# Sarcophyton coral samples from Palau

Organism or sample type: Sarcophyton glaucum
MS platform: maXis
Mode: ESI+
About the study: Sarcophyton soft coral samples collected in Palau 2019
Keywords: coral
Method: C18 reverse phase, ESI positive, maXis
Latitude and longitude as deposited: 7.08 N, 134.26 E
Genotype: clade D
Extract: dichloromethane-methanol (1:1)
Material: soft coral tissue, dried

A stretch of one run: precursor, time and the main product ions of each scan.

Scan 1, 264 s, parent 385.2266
mz,intensity
107.0528,23
109.0704,25
145.0751,21
325.2019,231
326.2087,34
341.1635,72
342.1703,18
359.1778,32
383.1747,81
385.2272,999

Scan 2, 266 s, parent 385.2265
mz,intensity
70.0266,240
115.0556,999
116.0393,416
133.0695,130
158.0556,95
333.2801,71
351.2900,87
352.2780,138
370.2884,105
385.2263,193

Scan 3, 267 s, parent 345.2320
mz,intensity
95.0522,74
105.0387,83
133.0730,69
145.0734,103
159.0912,90
169.0760,63
171.0912,82
211.1278,68
343.2123,96
345.2293,999

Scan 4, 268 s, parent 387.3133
mz,intensity
70.0264,225
115.0556,999
116.0396,384
133.0692,85
158.0554,65
333.2774,60
341.1620,61
351.2900,76
352.2731,99
370.2848,73

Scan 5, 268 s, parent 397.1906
mz,intensity
91.0198,22
93.0362,28
119.0547,25
133.0753,23
159.0930,29
181.0766,23
201.0671,21
337.1638,23
339.1846,58
397.1906,999

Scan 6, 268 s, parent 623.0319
mz,intensity
331.9437,92
393.9621,173
413.9708,103
415.9663,112
455.9817,194
475.9903,180
477.9843,289
540.0035,871
558.0156,254
623.0312,999

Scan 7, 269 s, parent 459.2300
mz,intensity
295.1909,16
339.1832,133
340.1876,44
355.2141,39
356.2188,12
399.2061,552
400.2093,140
401.2133,19
459.2299,999

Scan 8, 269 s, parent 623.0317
mz,intensity
331.9409,72
393.9621,148
413.9707,97
415.9644,92
455.9824,154
475.9881,162
477.9850,289
540.0035,791
558.0145,254
623.0315,999

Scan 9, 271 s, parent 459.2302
mz,intensity
185.1090,34
267.1621,38
295.1905,43
339.1823,178
340.1875,45
355.2156,71
397.1876,50
399.2062,528
400.2094,185
459.2298,999

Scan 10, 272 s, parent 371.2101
mz,intensity
100.9391,44
105.0372,33
107.0519,49
149.0309,39
157.0742,34
195.0976,47
267.1582,31
268.2480,67
369.1949,123
371.2091,999

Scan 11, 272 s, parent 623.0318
mz,intensity
393.9622,152
413.9698,92
415.9644,127
455.9822,133
475.9872,156
477.9859,310
540.0034,782
541.0049,103
558.0153,295
623.0322,999

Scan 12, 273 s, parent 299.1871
mz,intensity
105.0378,883
107.0529,728
109.0325,815
119.0546,799
131.0567,711
133.0727,831
145.0732,999
149.0695,706
159.0912,775
161.0704,724

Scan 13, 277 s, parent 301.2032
mz,intensity
105.0375,798
119.0553,999
133.0724,808
145.0747,800
147.0899,729
157.0759,752
159.0918,776
169.0772,668
253.1790,695
281.1765,954

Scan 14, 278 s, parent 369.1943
mz,intensity
81.0319,39
91.0194,29
105.0381,42
119.0536,45
131.0577,30
145.0753,54
151.0856,53
209.0318,33
311.1614,32
369.1941,999

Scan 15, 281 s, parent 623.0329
mz,intensity
393.9627,163
413.9701,97
415.9659,103
455.9830,134
475.9886,166
477.9855,273
540.0036,813
541.0061,82
558.0146,230
623.0321,999

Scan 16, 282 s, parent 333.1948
mz,intensity
137.0684,91
149.0699,149
165.0665,999
166.0699,86
177.0675,130
189.0687,121
191.0845,66
203.0862,340
205.1015,73
283.1541,63

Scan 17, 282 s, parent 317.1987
mz,intensity
93.0361,638
107.0536,688
119.0548,844
131.0567,651
133.0724,999
145.0737,781
147.0530,723
157.0751,683
159.0910,678
177.0680,692

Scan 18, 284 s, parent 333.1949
mz,intensity
109.0685,60
137.0681,135
149.0690,135
165.0665,999
166.0698,105
177.0673,148
189.0687,116
191.0850,85
203.0855,380
283.1559,62

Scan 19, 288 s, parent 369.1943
mz,intensity
81.0326,12
100.9381,10
105.0377,15
175.0878,11
177.0681,11
185.1057,10
325.2045,16
328.2106,11
341.1603,12
369.1939,999

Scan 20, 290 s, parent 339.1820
mz,intensity
105.0375,33
119.0551,51
121.0720,29
131.0564,26
133.0731,30
135.0840,29
143.0571,30
145.0739,35
199.1265,26
339.1825,999

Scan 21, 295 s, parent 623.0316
mz,intensity
393.9610,176
413.9692,102
415.9638,100
455.9822,158
475.9905,172
477.9848,289
540.0035,875
541.0063,114
558.0139,268
623.0316,999

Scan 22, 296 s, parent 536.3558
mz,intensity
86.0606,22
104.0745,693
105.0783,38
132.0729,228
133.0766,36
178.0845,77
252.1268,35
536.3555,999

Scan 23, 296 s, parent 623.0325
mz,intensity
331.9433,78
393.9634,162
413.9711,86
415.9644,94
455.9830,138
475.9904,184
477.9859,263
540.0034,787
558.0141,225
623.0317,999

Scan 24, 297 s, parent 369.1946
mz,intensity
81.0329,31
107.0541,58
119.0546,48
143.0600,44
155.0613,31
159.0943,32
175.0865,31
201.0305,30
367.1811,35
369.1944,999

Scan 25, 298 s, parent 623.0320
mz,intensity
331.9423,89
393.9625,123
415.9660,99
455.9807,129
475.9890,172
477.9845,266
540.0037,779
541.0060,90
558.0156,234
623.0321,999

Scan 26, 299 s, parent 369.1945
mz,intensity
95.0507,73
119.0545,95
131.0565,83
143.0588,60
151.0861,67
157.0741,77
173.1057,59
185.1131,77
309.1482,56
369.1923,999

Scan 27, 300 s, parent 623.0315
mz,intensity
331.9425,89
393.9634,171
413.9686,88
415.9656,104
455.9818,141
475.9900,161
477.9841,275
540.0037,760
558.0150,222
623.0321,999

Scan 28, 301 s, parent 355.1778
mz,intensity
98.9418,20
107.0523,19
119.0551,20
145.0778,16
159.0894,18
169.0736,13
171.0939,21
183.0936,14
187.1281,14
355.1774,999

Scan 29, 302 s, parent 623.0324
mz,intensity
331.9436,94
393.9624,146
413.9698,135
415.9651,113
455.9818,136
475.9898,170
477.9853,290
540.0035,753
558.0148,286
623.0319,999

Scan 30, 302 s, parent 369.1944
mz,intensity
95.0534,89
119.0542,66
131.0574,132
133.0715,122
157.0760,70
165.0652,71
187.0151,108
367.1720,82
367.3302,61
369.1953,999

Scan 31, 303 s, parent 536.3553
mz,intensity
104.0745,568
105.0779,30
132.0731,198
133.0771,12
536.3554,999

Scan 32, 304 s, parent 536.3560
mz,intensity
86.0610,24
104.0745,743
105.0778,54
132.0733,240
133.0778,22
536.3554,999

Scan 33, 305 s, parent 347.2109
mz,intensity
107.0536,244
119.0556,422
133.0725,408
145.0742,266
149.0697,293
151.0860,441
159.0916,266
165.0662,999
177.0679,228
203.0857,284

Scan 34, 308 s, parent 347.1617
mz,intensity
130.9724,246
147.0040,202
148.9866,192
156.0105,999
228.0388,374
266.1320,176
275.1356,176
293.0399,230
311.0517,219
347.1624,337

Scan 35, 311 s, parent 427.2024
mz,intensity
239.1618,24
335.1507,43
367.1790,999
368.1818,233
369.1856,33
395.1754,22
427.2022,597

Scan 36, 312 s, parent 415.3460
mz,intensity
70.0266,147
115.0556,999
116.0402,374
133.0689,119
158.0566,67
379.3224,127
380.3089,123
397.3347,68
398.3210,89
415.3458,76

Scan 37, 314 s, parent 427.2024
mz,intensity
183.0936,19
239.1621,29
267.1587,29
295.1553,19
367.1783,932
368.1815,198
369.1840,32
385.1893,31
427.2020,999

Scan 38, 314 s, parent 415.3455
mz,intensity
70.0271,199
115.0558,999
116.0399,434
116.0580,83
133.0681,148
158.0560,60
379.3206,125
380.3141,98
397.3344,62
399.3207,60

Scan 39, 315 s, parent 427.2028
mz,intensity
84.0451,35
116.0400,79
129.0733,167
147.0860,36
239.1617,34
367.1781,977
368.1813,258
369.1865,29
385.1870,28
427.2025,999

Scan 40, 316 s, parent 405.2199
mz,intensity
131.0566,434
155.0587,419
157.0774,415
169.0768,483
183.0945,752
197.1097,453
239.1620,999
267.1574,755
295.1545,844
313.1667,433

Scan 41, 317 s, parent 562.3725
mz,intensity
86.0606,13
104.0745,540
105.0780,35
132.0735,202
133.0768,17
178.0841,74
252.1273,13
562.3719,999

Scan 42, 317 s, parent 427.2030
mz,intensity
129.0720,56
147.0881,22
157.0782,23
239.1606,48
267.1584,38
367.1781,865
368.1836,209
383.2090,36
385.1919,51
427.2027,999

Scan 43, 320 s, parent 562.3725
mz,intensity
104.0747,760
105.0774,40
132.0732,267
178.0848,91
234.1158,22
252.1257,19
453.2306,17
562.3729,999

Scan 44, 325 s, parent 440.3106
mz,intensity
136.0453,107
150.0619,51
178.0971,49
220.1470,40
264.1772,173
292.2123,34
376.3093,999
377.3138,228
425.2866,60
440.3112,929

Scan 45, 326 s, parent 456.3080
mz,intensity
95.0515,52
123.0873,114
168.0448,310
196.1480,221
208.1497,185
250.1994,70
264.2164,170
276.2176,80
332.2835,999
333.2869,245

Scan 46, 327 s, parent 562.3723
mz,intensity
86.0613,16
104.0747,683
105.0770,33
132.0728,208
562.3718,999

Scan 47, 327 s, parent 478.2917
mz,intensity
146.9819,85
150.0622,63
218.1323,140
354.2668,773
355.2701,224
403.2425,247
404.2504,169
416.2521,84
434.2347,62
478.2912,999

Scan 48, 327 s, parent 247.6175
mz,intensity
98.9407,999
109.0708,805
116.9382,708
134.9505,813
141.9934,753
162.9488,641
208.0811,775
234.0974,977
244.1018,813
245.1004,693

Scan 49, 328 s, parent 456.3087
mz,intensity
81.0340,98
109.0694,102
123.0870,122
168.0444,285
196.1476,260
208.1484,177
264.2174,201
332.2831,999
333.2889,235
454.2873,299

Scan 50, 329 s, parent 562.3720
mz,intensity
86.0599,14
104.0745,672
105.0779,43
132.0732,222
133.0771,22
178.0847,19
562.3719,999

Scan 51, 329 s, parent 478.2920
mz,intensity
146.9822,132
218.1310,209
352.2500,181
354.2658,780
355.2667,144
414.2916,358
416.2526,193
418.2680,703
419.2698,221
478.2911,999

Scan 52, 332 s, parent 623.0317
mz,intensity
393.9618,198
413.9700,119
415.9651,107
455.9834,153
475.9901,179
477.9839,313
540.0041,828
541.0089,96
558.0160,285
623.0319,999

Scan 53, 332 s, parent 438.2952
mz,intensity
136.0448,56
220.1516,81
266.2687,999
267.2710,187
284.2805,250
285.2814,60
341.1662,70
374.2937,549
375.2972,101
438.2938,350

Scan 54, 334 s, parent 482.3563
mz,intensity
86.0611,121
104.0746,999
105.0778,68
124.9703,250
166.0392,44
184.0507,889
185.0539,56
189.0818,36
359.1793,30
482.3563,670

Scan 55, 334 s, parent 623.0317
mz,intensity
294.1143,80
322.1940,150
322.6954,71
324.1270,143
325.2021,999
326.2057,56
477.9843,99
540.0038,249
558.0142,90
623.0319,325

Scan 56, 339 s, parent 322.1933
mz,intensity
105.0380,43
119.0556,43
145.0741,42
154.0393,53
161.0469,42
171.0694,276
180.0755,727
189.0815,999
198.0873,64
322.1936,186

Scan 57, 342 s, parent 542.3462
mz,intensity
358.2988,593
359.3034,138
407.2746,110
408.2817,110
418.3226,628
419.3272,155
467.3012,139
482.3229,638
483.3279,198
542.3461,999

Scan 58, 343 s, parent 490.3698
mz,intensity
86.0607,16
104.0746,712
105.0783,39
132.0735,224
133.0749,15
252.1272,15
490.3700,999

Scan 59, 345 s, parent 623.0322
mz,intensity
331.9424,102
393.9632,167
413.9704,108
455.9819,142
475.9891,172
477.9847,277
540.0035,843
541.0065,101
558.0153,248
623.0316,999

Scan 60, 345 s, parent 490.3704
mz,intensity
95.0518,85
104.0751,112
109.0695,103
239.2196,468
240.2220,65
257.2321,117
313.2613,999
314.2650,109
432.2475,83
490.3684,209

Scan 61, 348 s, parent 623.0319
mz,intensity
154.9846,103
393.9631,173
413.9683,138
415.9660,118
455.9818,167
475.9894,206
477.9850,343
540.0038,980
558.0153,279
623.0316,999

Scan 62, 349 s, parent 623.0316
mz,intensity
393.9631,163
413.9696,107
415.9651,91
455.9811,119
475.9890,152
477.9859,285
540.0040,810
541.0056,99
558.0140,258
623.0318,999

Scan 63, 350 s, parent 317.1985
mz,intensity
105.0380,647
107.0529,450
119.0549,535
133.0724,999
143.0581,442
145.0746,533
157.0746,436
159.0903,465
161.0703,538
171.0931,453

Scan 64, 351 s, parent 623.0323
mz,intensity
325.2025,176
393.9627,200
413.9706,114
415.9653,127
455.9821,163
475.9892,198
477.9852,351
540.0043,889
558.0146,279
623.0321,999

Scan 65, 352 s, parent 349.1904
mz,intensity
93.0358,349
107.0541,276
109.0326,326
109.0695,393
123.0870,544
133.0720,410
145.0727,238
151.0854,999
161.0706,421
179.1210,253

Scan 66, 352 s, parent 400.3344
mz,intensity
84.9928,999
85.9956,45
144.0748,131
145.0763,47
157.0766,44
159.0919,35
239.2196,67
341.2586,169
365.3112,60
400.3339,941

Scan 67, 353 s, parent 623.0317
mz,intensity
393.9626,178
413.9717,118
415.9655,99
455.9830,147
475.9905,172
477.9849,294
540.0034,869
541.0059,89
558.0153,251
623.0319,999

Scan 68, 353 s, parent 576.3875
mz,intensity
158.9723,85
218.9979,40
275.0302,39
293.0403,79
313.1918,40
331.2048,89
515.3160,116
516.3181,43
531.2848,71
576.3882,999

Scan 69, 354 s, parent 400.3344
mz,intensity
84.9929,999
85.9965,43
109.0716,23
144.0754,115
145.0775,24
239.2191,43
341.2573,153
400.3340,582

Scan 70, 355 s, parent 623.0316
mz,intensity
393.9625,187
413.9704,125
415.9654,131
455.9821,180
475.9900,177
477.9851,304
540.0035,909
541.0061,101
558.0143,270
623.0320,999

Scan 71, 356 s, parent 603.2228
mz,intensity
498.2009,622
499.2091,586
500.2105,261
520.2054,97
526.1946,98
527.2049,735
528.2069,278
529.1974,95
544.2071,132
603.2233,999

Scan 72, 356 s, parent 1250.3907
mz,intensity
535.1957,272
536.1962,147
563.1905,229
575.1561,214
579.1859,251
589.1717,168
607.1817,999
608.1855,475
609.1844,203
625.1921,198

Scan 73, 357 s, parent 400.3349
mz,intensity
84.9926,999
133.0732,115
144.0741,135
341.2575,193
342.1863,112
345.1533,208
359.1819,149
371.1772,119
398.2628,209
400.3319,870

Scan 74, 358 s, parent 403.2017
mz,intensity
84.9935,207
157.0767,79
175.0504,75
201.0316,95
343.1745,64
345.1576,271
371.1759,71
400.3355,131
401.2235,137
403.2023,999

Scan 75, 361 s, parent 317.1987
mz,intensity
105.0374,595
119.0554,999
133.0728,722
143.0583,586
145.0738,937
147.0915,564
157.0746,623
159.0927,530
161.0708,643
171.0924,604

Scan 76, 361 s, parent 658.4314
mz,intensity
104.0748,350
132.0734,128
252.1271,502
314.0866,200
325.2022,153
341.1983,144
353.1966,87
357.1941,86
642.4348,117
658.4289,999

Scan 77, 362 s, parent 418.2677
mz,intensity
150.0625,61
198.0376,17
218.1324,201
219.1379,49
286.2001,34
307.1460,17
354.2665,474
355.2690,97
403.2445,50
418.2686,999

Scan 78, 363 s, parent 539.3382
mz,intensity
243.0818,177
244.0853,203
289.1313,644
307.1443,999
308.1510,158
359.1839,131
417.2309,169
434.2348,284
477.2546,332
537.2830,113

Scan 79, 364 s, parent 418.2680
mz,intensity
136.0452,30
150.0633,73
198.0349,21
218.1320,255
219.1373,61
286.1994,34
354.2663,456
355.2702,106
403.2432,36
418.2678,999

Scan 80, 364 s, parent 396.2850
mz,intensity
81.0338,79
95.0507,79
108.0158,431
109.0701,103
123.0878,171
196.1482,179
208.1491,195
264.2169,175
332.2833,999
333.2871,184

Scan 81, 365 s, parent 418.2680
mz,intensity
136.0450,33
150.0621,69
198.0340,27
218.1326,229
219.1381,63
286.1987,54
354.2665,471
355.2712,96
403.2431,56
418.2678,999

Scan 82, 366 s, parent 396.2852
mz,intensity
108.0148,528
109.0694,163
121.0719,173
123.0872,148
196.1467,230
208.1496,287
250.2020,121
264.2192,204
332.2823,999
333.2853,140

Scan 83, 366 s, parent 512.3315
mz,intensity
71.0485,133
88.0039,596
98.9510,868
106.0182,445
154.9845,999
172.9966,524
185.9927,298
327.3137,395
402.2545,188
425.2959,384

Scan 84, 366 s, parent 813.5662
mz,intensity
184.0514,50
327.3138,50
354.2668,61
369.2296,52
418.2686,999
419.2690,288
420.2676,83
425.2938,122
512.3268,50
759.5369,44

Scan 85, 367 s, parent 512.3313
mz,intensity
88.0037,428
98.9511,999
106.0174,209
154.9845,784
172.9961,546
306.3033,230
324.3138,199
327.3131,327
402.2530,250
425.2953,424

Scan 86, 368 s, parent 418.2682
mz,intensity
150.0625,36
154.0421,38
218.1333,229
219.1354,57
343.1813,42
354.2666,435
355.2657,93
357.2292,39
359.1760,57
418.2673,999

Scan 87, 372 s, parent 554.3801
mz,intensity
86.0612,83
104.0745,434
124.9701,158
181.0035,274
184.0506,238
240.0813,454
258.0943,999
259.0964,80
520.3731,413
521.3743,134

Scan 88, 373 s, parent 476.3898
mz,intensity
74.0226,57
116.0411,53
344.3418,999
345.3443,244
368.3443,41
386.3552,104
440.3676,86
458.3810,71
473.3393,43
476.3885,118

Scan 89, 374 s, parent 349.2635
mz,intensity
107.0534,23
109.0334,58
123.0507,174
135.0518,32
179.1199,999
180.1234,117
193.1366,33
293.1971,90
331.2529,25
349.2632,235

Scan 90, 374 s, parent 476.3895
mz,intensity
74.0228,92
344.3416,999
345.3463,324
364.1633,86
386.3555,124
440.3676,106
442.2865,920
443.2890,229
473.3427,172
474.3400,83

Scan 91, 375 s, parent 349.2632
mz,intensity
109.0335,127
123.0503,999
133.0727,85
135.0536,91
179.1201,443
275.1854,90
293.1978,787
294.2010,162
331.2528,95
349.2625,792

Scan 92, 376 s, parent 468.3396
mz,intensity
98.9514,397
154.9846,232
172.9977,150
294.3021,999
295.3049,242
312.3137,343
327.3136,153
425.2945,137
448.3105,101
466.3226,108

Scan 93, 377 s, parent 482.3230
mz,intensity
136.0453,58
220.1484,41
358.2981,350
359.3016,94
418.3219,268
419.3259,77
422.2994,999
423.3018,274
424.2990,77
482.3223,653

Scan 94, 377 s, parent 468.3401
mz,intensity
98.9507,26
154.9850,65
294.3017,999
295.3044,205
296.3087,25
312.3141,244
313.3169,44
392.2830,72
448.3115,56
466.3230,86

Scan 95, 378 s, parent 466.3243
mz,intensity
98.9507,22
154.9844,62
294.3020,999
295.3053,255
296.3085,26
312.3137,241
313.3169,59
392.2834,52
448.3129,61
466.3240,90

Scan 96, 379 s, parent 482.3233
mz,intensity
150.0632,56
206.1310,44
358.2989,362
359.2998,110
418.3220,279
419.3260,70
422.2995,999
423.3029,316
424.2974,60
482.3229,626

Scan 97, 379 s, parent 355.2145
mz,intensity
79.0169,34
119.0534,31
131.0556,23
148.0599,36
155.0606,21
189.0791,24
337.2062,21
353.1494,25
353.2001,46
355.2139,999

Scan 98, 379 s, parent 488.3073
mz,intensity
120.9369,64
145.9718,54
176.9680,402
365.2952,66
427.2545,96
445.2629,999
446.2660,278
447.2743,85
479.2374,48
488.3064,69

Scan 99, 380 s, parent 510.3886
mz,intensity
86.0611,107
104.0746,999
105.0778,74
124.9704,208
166.0379,35
184.0509,781
185.0551,56
510.3880,740

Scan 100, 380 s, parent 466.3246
mz,intensity
154.9845,56
294.3021,999
295.3047,226
312.3121,243
313.3170,50
392.2836,31
448.3119,56
463.2372,100
464.2311,221
466.3235,71
